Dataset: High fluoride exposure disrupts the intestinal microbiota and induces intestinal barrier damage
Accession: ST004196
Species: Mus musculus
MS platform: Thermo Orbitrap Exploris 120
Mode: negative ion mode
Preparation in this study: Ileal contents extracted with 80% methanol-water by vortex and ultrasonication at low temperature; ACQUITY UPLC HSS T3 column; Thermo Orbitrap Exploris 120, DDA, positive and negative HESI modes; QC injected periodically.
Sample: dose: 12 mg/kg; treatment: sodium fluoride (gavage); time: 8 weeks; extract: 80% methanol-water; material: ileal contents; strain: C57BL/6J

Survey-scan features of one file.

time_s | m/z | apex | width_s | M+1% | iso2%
186 | 271.0693 | 1.4e6 | 3 | 15 | -
186 | 227.1032 | 9.1e5 | 2 | - | -
186 | 868.2615 | 7.5e5 | 3 | 85 | 35
186 | 217.0614 | 4.8e5 | 2 | - | -
186 | 219.0769 | 4.2e5 | 2 | - | -
186 | 429.1533 | 2.4e6 | 3 | 24 | 4
186 | 330.1663 | 3.9e5 | 3 | - | -
186 | 293.1499 | 7.0e5 | 2 | 19 | -
186 | 732.2860 | 5.2e5 | 2 | 40 | -
186 | 321.1558 | 4.9e5 | 2 | 18 | -
186 | 360.1764 | 6.9e5 | 2 | 16 | -
186 | 427.1056 | 4.3e5 | 4 | - | -
187 | 230.9963 | 2.4e6 | 4 | 9 | 4
187 | 313.0524 | 7.7e5 | 2 | 10 | -
187 | 456.2088 | 7.1e5 | 2 | 22 | -
187 | 403.1824 | 5.8e5 | 2 | 14 | -
187 | 402.1215 | 1.2e6 | 2 | 21 | 37
187 | 497.0672 | 8.3e5 | 4 | 23 | -
187 | 288.1557 | 4.6e5 | 2 | - | -
187 | 660.1302 | 4.3e5 | 2 | 39 | 40
187 | 324.0223 | 2.1e6 | 2 | 13 | 8
187 | 235.1083 | 1.1e6 | 2 | 12 | -
187 | 204.0298 | 1.1e6 | 3 | 13 | -
187 | 502.0464 | 5.4e5 | 2 | 26 | 47
188 | 261.1272 | 7.5e5 | 2 | 14 | -
188 | 276.0540 | 4.6e5 | 3 | - | -
188 | 314.1098 | 4.5e5 | 2 | - | -
188 | 328.1144 | 4.0e5 | 2 | 13 | -
188 | 496.9965 | 3.9e5 | 2 | 23 | 74
188 | 339.1074 | 8.9e5 | 2 | 15 | -
188 | 343.9620 | 8.5e5 | 2 | 12 | 32
188 | 266.0195 | 3.8e5 | 2 | - | -
188 | 345.0751 | 1.4e6 | 2 | 16 | 4
188 | 369.1180 | 9.7e5 | 2 | 18 | -
189 | 411.1258 | 5.6e5 | 2 | 17 | -
189 | 279.0982 | 4.7e5 | 2 | 14 | -
189 | 361.1428 | 7.1e5 | 2 | 23 | -
189 | 423.1510 | 4.1e5 | 2 | - | -
189 | 266.1062 | 4.0e5 | 3 | - | -
190 | 322.1248 | 1.3e6 | 2 | 14 | -
190 | 572.1773 | 5.8e5 | 2 | - | -
190 | 281.0804 | 5.4e5 | 2 | 16 | -
190 | 357.0944 | 4.2e5 | 2 | 18 | -
190 | 241.1188 | 2.0e6 | 2 | 14 | -
190 | 128.0350 | 2.0e6 | 2 | 5 | -
190 | 359.1270 | 1.9e6 | 2 | 18 | -
190 | 359.0539 | 1.1e6 | 2 | 16 | -
190 | 573.1846 | 1.0e6 | 2 | 27 | 12
190 | 541.2476 | 9.8e5 | 2 | 26 | 8
190 | 295.1059 | 8.4e5 | 2 | 13 | 29
190 | 293.1136 | 6.1e5 | 2 | 20 | -
190 | 358.0460 | 4.2e5 | 2 | - | -
190 | 281.1112 | 1.4e6 | 3 | 11 | -
190 | 274.0384 | 1.1e6 | 3 | 14 | -
190 | 308.1163 | 3.9e5 | 3 | 19 | -
191 | 293.1500 | 7.6e5 | 2 | 13 | -
191 | 383.0906 | 5.5e5 | 2 | 22 | -
191 | 304.1043 | 5.1e5 | 2 | 14 | -
191 | 417.1977 | 4.2e5 | 2 | 20 | -
191 | 360.1111 | 1.2e6 | 2 | 18 | 3
192 | 146.9382 | 4.5e5 | 28 | - | -
192 | 284.1608 | 4.0e5 | 2 | 17 | -
192 | 222.0767 | 4.0e5 | 2 | 11 | -
192 | 229.1552 | 1.6e6 | 2 | 12 | -
192 | 158.0819 | 1.0e6 | 3 | 8 | -
192 | 190.9280 | 9.5e5 | 31 | - | -
192 | 235.9256 | 9.1e5 | 36 | - | -
193 | 87.0086 | 1.7e6 | 3 | - | -
193 | 307.0849 | 9.6e5 | 3 | 17 | 7
193 | 260.1136 | 6.0e5 | 2 | 11 | -
193 | 261.1271 | 1.1e6 | 2 | - | -
193 | 234.0800 | 1.0e6 | 2 | 13 | 6
193 | 413.2031 | 6.9e5 | 2 | 18 | -
193 | 239.0358 | 4.1e5 | 8 | - | -
193 | 315.9263 | 6.5e5 | 3 | 13 | 69
193 | 142.0506 | 6.5e5 | 3 | 7 | -
194 | 381.1148 | 3.0e6 | 2 | 17 | 7
194 | 427.0812 | 1.2e6 | 3 | 22 | 4
194 | 350.8948 | 9.7e5 | 3 | 10 | 99
194 | 148.0434 | 5.6e5 | 3 | - | -
194 | 253.0494 | 5.4e5 | 3 | 7 | -
194 | 319.0959 | 4.1e5 | 2 | 16 | -
194 | 313.0526 | 5.6e5 | 2 | 12 | 9
194 | 389.1456 | 4.5e5 | 2 | 21 | -
194 | 293.1500 | 4.4e5 | 2 | 19 | -
195 | 342.1660 | 1.6e6 | 2 | 19 | -
195 | 162.8387 | 1.2e6 | 5 | 3 | 32
195 | 197.8075 | 9.0e5 | 5 | - | -
195 | 195.8105 | 7.0e5 | 5 | - | -
195 | 160.8416 | 1.3e6 | 5 | - | -
195 | 199.8045 | 4.1e5 | 5 | - | -
196 | 425.0748 | 3.2e6 | 3 | 18 | -
196 | 261.1239 | 1.4e6 | 2 | 15 | -
196 | 187.8606 | 8.7e5 | 5 | - | -
196 | 369.1183 | 7.9e5 | 2 | 17 | -
196 | 189.8577 | 5.6e5 | 5 | - | -
197 | 87.0086 | 1.7e6 | 3 | - | -
197 | 263.1395 | 8.2e5 | 2 | 17 | -
197 | 227.9967 | 5.1e5 | 5 | 9 | 7
197 | 260.1497 | 9.1e5 | 2 | 13 | -
